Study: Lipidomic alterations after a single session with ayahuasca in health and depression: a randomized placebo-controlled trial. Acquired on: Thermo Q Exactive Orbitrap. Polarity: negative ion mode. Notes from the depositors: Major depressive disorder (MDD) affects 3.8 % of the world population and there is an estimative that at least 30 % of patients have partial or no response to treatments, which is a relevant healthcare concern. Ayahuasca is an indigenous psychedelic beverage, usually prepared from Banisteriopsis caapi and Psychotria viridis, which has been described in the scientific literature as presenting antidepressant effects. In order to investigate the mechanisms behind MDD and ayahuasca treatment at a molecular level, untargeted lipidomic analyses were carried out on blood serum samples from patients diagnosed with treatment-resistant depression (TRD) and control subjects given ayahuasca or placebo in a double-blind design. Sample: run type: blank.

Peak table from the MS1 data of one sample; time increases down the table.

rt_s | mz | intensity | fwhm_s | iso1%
556 | 371.171 | 2.1e5 | 13 | -
556 | 354.014 | 1.9e5 | 27 | -
556 | 300.263 | 1.8e5 | 23 | -
556 | 299.186 | 1.5e5 | 15 | -
556 | 173.082 | 1.4e5 | 15 | -
556 | 593.319 | 1.4e5 | 4 | -
556 | 122.033 | 1.4e5 | 7 | -
556 | 677.291 | 1.2e5 | 15 | -
556 | 717.462 | 1.1e5 | 6 | -
557 | 639.569 | 4.1e5 | 9 | -
557 | 778.587 | 2.3e5 | 13 | -
557 | 946.580 | 1.8e5 | 20 | -
557 | 209.004 | 1.2e5 | 4 | -
557 | 869.610 | 1.0e5 | 7 | -
558 | 471.292 | 2.3e5 | 15 | -
558 | 329.161 | 1.7e5 | 55 | -
558 | 209.067 | 1.4e5 | 8 | -
558 | 313.239 | 1.3e5 | 9 | -
558 | 363.043 | 1.0e5 | 7 | -
559 | 497.316 | 3.2e5 | 25 | -
559 | 381.374 | 2.8e5 | 25 | -
559 | 389.182 | 1.5e5 | 8 | -
559 | 200.945 | 1.5e5 | 17 | -
559 | 285.271 | 1.4e5 | 10 | -
559 | 868.607 | 1.5e5 | 6 | -
559 | 301.130 | 1.5e5 | 6 | -
559 | 431.229 | 1.4e5 | 4 | -
559 | 385.187 | 9.1e4 | 5 | -
560 | 640.572 | 1.9e5 | 7 | -
560 | 287.912 | 1.5e5 | 7 | -
560 | 642.542 | 1.4e5 | 12 | -
560 | 375.203 | 1.2e5 | 7 | -
561 | 256.946 | 1.7e5 | 33 | -
561 | 433.317 | 1.4e5 | 14 | -
561 | 259.155 | 1.3e5 | 12 | -
561 | 229.045 | 1.2e5 | 7 | -
561 | 353.342 | 1.2e5 | 4 | -
562 | 345.156 | 1.9e5 | 39 | -
562 | 361.187 | 1.6e5 | 7 | -
562 | 411.349 | 1.5e5 | 11 | -
562 | 226.145 | 1.3e5 | 26 | -
562 | 328.959 | 1.3e5 | 3 | -
562 | 227.165 | 1.8e5 | 16 | -
562 | 241.145 | 1.8e5 | 64 | -
562 | 301.166 | 1.5e5 | 12 | -
562 | 341.197 | 1.4e5 | 10 | -
562 | 200.174 | 1.1e5 | 7 | -
563 | 360.017 | 2.1e5 | 41 | -
563 | 239.129 | 2.1e5 | 63 | -
563 | 867.590 | 1.1e5 | 6 | -
564 | 871.627 | 3.3e5 | 28 | -
564 | 563.284 | 2.0e5 | 38 | -
564 | 558.303 | 1.8e5 | 21 | -
564 | 633.327 | 1.6e5 | 15 | -
564 | 579.535 | 1.5e5 | 4 | -
564 | 387.276 | 1.1e5 | 8 | -
564 | 221.999 | 1.1e5 | 9 | -
564 | 448.998 | 1.0e5 | 9 | -
564 | 495.342 | 3.0e5 | 14 | -
564 | 651.247 | 1.4e5 | 9 | -
564 | 163.040 | 1.1e5 | 12 | -
564 | 816.576 | 9.7e4 | 7 | -
565 | 371.208 | 1.4e5 | 7 | -
565 | 442.980 | 1.1e5 | 14 | -
566 | 213.015 | 1.1e5 | 17 | -
566 | 229.108 | 9.6e4 | 6 | -
567 | 259.119 | 1.6e5 | 29 | -
567 | 369.301 | 1.6e5 | 26 | -
567 | 209.067 | 9.0e4 | 7 | -
567 | 202.030 | 2.8e5 | 4 | -
567 | 479.375 | 2.0e5 | 7 | -
567 | 893.611 | 1.8e5 | 27 | -
567 | 768.316 | 1.6e5 | 18 | -
567 | 431.030 | 1.5e5 | 27 | -
567 | 690.365 | 1.4e5 | 27 | -
567 | 271.228 | 1.3e5 | 9 | -
567 | 828.283 | 1.3e5 | 7 | -
567 | 516.935 | 1.2e5 | 6 | -
567 | 227.093 | 1.2e5 | 6 | -
567 | 621.002 | 1.2e5 | 13 | -
567 | 487.290 | 1.2e5 | 7 | -
567 | 223.028 | 1.1e5 | 17 | -
567 | 375.203 | 1.1e5 | 6 | -
567 | 804.262 | 1.0e5 | 5 | -
567 | 315.928 | 1.0e5 | 11 | -
567 | 341.197 | 1.0e5 | 7 | -
567 | 482.298 | 1.0e5 | 7 | -
567 | 315.181 | 8.6e4 | 5 | -
568 | 279.918 | 4.3e5 | 8 | -
568 | 890.593 | 1.5e5 | 11 | -
568 | 227.129 | 1.3e5 | 34 | -
568 | 336.952 | 1.3e5 | 13 | -
568 | 221.066 | 1.3e5 | 9 | -
568 | 496.341 | 1.2e5 | 6 | -
568 | 830.592 | 1.1e5 | 7 | -
568 | 461.240 | 8.7e4 | 7 | -
569 | 268.902 | 1.7e5 | 14 | -
569 | 157.051 | 1.4e5 | 22 | -
569 | 156.005 | 1.2e5 | 16 | -
570 | 255.124 | 1.2e5 | 24 | -
570 | 892.607 | 2.8e5 | 21 | -
570 | 294.179 | 1.3e5 | 8 | -
570 | 593.318 | 1.3e5 | 15 | -
570 | 155.108 | 1.2e5 | 15 | -
570 | 252.979 | 1.1e5 | 14 | -
570 | 508.481 | 1.1e5 | 11 | -
571 | 457.999 | 1.7e5 | 44 | -
571 | 665.583 | 1.3e5 | 9 | -
571 | 361.187 | 1.1e5 | 34 | -
571 | 275.027 | 8.8e4 | 16 | -
572 | 141.012 | 2.9e5 | 35 | -
572 | 216.989 | 1.6e5 | 6 | -
572 | 868.607 | 1.5e5 | 18 | -
572 | 169.017 | 1.3e5 | 6 | -
572 | 748.333 | 1.2e5 | 9 | -
572 | 619.326 | 9.0e4 | 4 | -
573 | 257.103 | 1.8e5 | 50 | -
573 | 597.350 | 1.6e5 | 12 | -
573 | 391.316 | 1.3e5 | 8 | -
573 | 532.982 | 1.2e5 | 6 | -
573 | 165.041 | 1.2e5 | 17 | -
573 | 200.174 | 1.2e5 | 14 | -
573 | 299.187 | 1.1e5 | 4 | -
573 | 345.228 | 1.0e5 | 12 | -
573 | 125.097 | 1.7e5 | 34 | -
573 | 285.207 | 1.5e5 | 7 | -
573 | 301.078 | 1.5e5 | 26 | -
573 | 378.985 | 1.2e5 | 8 | -
573 | 333.156 | 1.2e5 | 16 | -
574 | 243.160 | 1.5e5 | 49 | -
574 | 216.989 | 1.5e5 | 10 | -
575 | 134.865 | 1.5e5 | 49 | -
575 | 216.005 | 1.3e5 | 7 | -
575 | 224.023 | 1.2e5 | 16 | -
575 | 187.134 | 1.1e5 | 10 | -
575 | 465.568 | 1.1e5 | 8 | -
575 | 159.103 | 1.1e5 | 10 | -
575 | 767.287 | 1.4e5 | 12 | -
575 | 285.271 | 1.4e5 | 12 | -
575 | 465.431 | 1.3e5 | 4 | -
575 | 623.563 | 1.2e5 | 8 | -
575 | 298.247 | 1.1e5 | 6 | -
575 | 197.963 | 9.0e4 | 5 | -
575 | 411.348 | 8.2e4 | 4 | -
576 | 471.292 | 1.5e5 | 6 | -
576 | 182.989 | 1.4e5 | 13 | -
576 | 279.040 | 1.3e5 | 17 | -
576 | 371.208 | 1.2e5 | 7 | -
576 | 269.013 | 1.1e5 | 12 | -
576 | 327.145 | 9.8e4 | 13 | -
577 | 465.352 | 1.5e5 | 12 | -
577 | 225.113 | 1.2e5 | 7 | -
577 | 275.150 | 1.1e5 | 10 | -
577 | 186.114 | 8.1e4 | 6 | -
578 | 137.028 | 4.1e5 | 16 | -
578 | 248.080 | 1.4e5 | 21 | -
578 | 545.015 | 1.1e5 | 13 | -
578 | 117.056 | 9.2e4 | 7 | -
578 | 194.928 | 1.6e5 | 11 | -
578 | 127.040 | 1.4e5 | 32 | -
578 | 361.012 | 1.3e5 | 34 | -
578 | 270.252 | 1.1e5 | 5 | -
579 | 463.328 | 1.3e5 | 12 | -
579 | 336.910 | 1.2e5 | 12 | -
579 | 525.310 | 1.2e5 | 11 | -
579 | 344.999 | 1.2e5 | 7 | -
579 | 313.239 | 1.1e5 | 6 | -
580 | 403.197 | 1.4e5 | 15 | -
580 | 178.095 | 1.4e5 | 7 | -
580 | 221.999 | 1.1e5 | 11 | -
580 | 209.005 | 1.1e5 | 10 | -
580 | 315.181 | 8.2e4 | 7 | -
581 | 264.946 | 1.4e5 | 34 | -
581 | 387.330 | 1.4e5 | 20 | -
581 | 412.951 | 1.2e5 | 12 | -
581 | 283.192 | 1.2e5 | 17 | -
581 | 510.919 | 1.0e5 | 11 | -
582 | 173.118 | 1.8e5 | 31 | -
582 | 437.276 | 1.6e5 | 16 | -
582 | 418.913 | 1.4e5 | 23 | -
582 | 415.198 | 1.0e5 | 7 | -
582 | 572.877 | 1.0e5 | 7 | -
583 | 174.993 | 1.7e5 | 49 | -
583 | 378.985 | 1.3e5 | 16 | -
583 | 169.017 | 1.0e5 | 16 | -
583 | 389.182 | 1.0e5 | 5 | -
583 | 127.076 | 8.6e4 | 7 | -
583 | 579.536 | 8.3e4 | 12 | -
583 | 169.929 | 3.5e5 | 38 | -
583 | 235.954 | 2.8e5 | 59 | -
583 | 157.051 | 1.4e5 | 13 | -
583 | 448.997 | 1.2e5 | 12 | -
583 | 550.840 | 1.1e5 | 8 | -
584 | 126.905 | 1.6e5 | 47 | -
584 | 203.983 | 1.4e5 | 34 | -
584 | 363.203 | 1.1e5 | 9 | -
585 | 408.870 | 1.5e5 | 18 | -
585 | 588.306 | 7.8e4 | 4 | -
586 | 512.329 | 1.4e5 | 25 | -
586 | 375.203 | 1.3e5 | 31 | -
